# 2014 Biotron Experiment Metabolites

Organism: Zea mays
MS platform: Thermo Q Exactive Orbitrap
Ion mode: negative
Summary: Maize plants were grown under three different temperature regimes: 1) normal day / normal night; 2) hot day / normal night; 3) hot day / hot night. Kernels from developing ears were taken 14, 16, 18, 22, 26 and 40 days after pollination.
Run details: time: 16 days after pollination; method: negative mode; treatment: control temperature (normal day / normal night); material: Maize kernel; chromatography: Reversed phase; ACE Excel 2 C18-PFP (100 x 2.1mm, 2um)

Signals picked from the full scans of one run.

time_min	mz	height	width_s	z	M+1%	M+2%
0.87	180.034	5.3e4	4	-	-	-
0.88	545.220	5.1e5	3	1	28	-
0.88	386.911	4.9e5	4	-	-	-
0.88	896.741	4.6e5	2	1	36	-
0.88	903.268	3.9e5	3	1	37	-
0.88	382.134	3.5e5	3	-	-	-
0.88	388.097	3.5e5	3	-	-	-
0.88	644.651	3.0e5	2	2	59	-
0.88	815.269	2.5e5	3	-	-	-
0.88	387.905	2.4e5	3	-	-	-
0.88	503.162	2.1e5	1	-	-	-
0.88	233.114	1.8e5	2	-	-	-
0.88	233.078	1.7e5	4	-	-	-
0.88	236.077	1.7e5	3	-	-	-
0.88	418.129	1.5e5	3	-	-	-
0.88	411.125	6.7e4	4	-	-	-
0.88	103.040	6.5e4	4	-	-	-
0.88	322.044	2.3e5	3	-	-	-
0.88	616.220	1.7e5	2	-	-	-
0.88	815.707	1.6e5	3	-	-	-
0.88	160.061	1.6e5	4	-	-	-
0.88	610.131	1.5e5	2	-	-	-
0.88	128.010	1.4e5	9	-	-	-
0.88	482.128	1.4e5	3	-	-	-
0.88	211.082	1.3e5	2	-	-	-
0.88	580.179	5.3e4	2	-	-	-
0.89	768.138	2.8e5	3	-	-	-
0.89	951.247	1.6e5	1	-	-	-
0.89	603.118	1.1e5	2	-	-	-
0.89	181.136	4.6e4	5	-	-	-
0.89	453.102	4.3e5	7	-	-	-
0.89	767.188	4.1e5	3	1	29	22
0.89	425.071	2.9e5	3	-	-	-
0.89	903.767	2.6e5	3	-	-	-
0.89	604.070	1.3e5	2	-	-	-
0.89	463.113	1.1e5	2	-	-	-
0.89	493.123	6.8e4	2	-	-	-
0.89	202.072	4.9e4	5	-	-	-
0.90	96.960	4.4e5	1	-	-	-
0.90	177.034	2.7e5	4	-	-	-
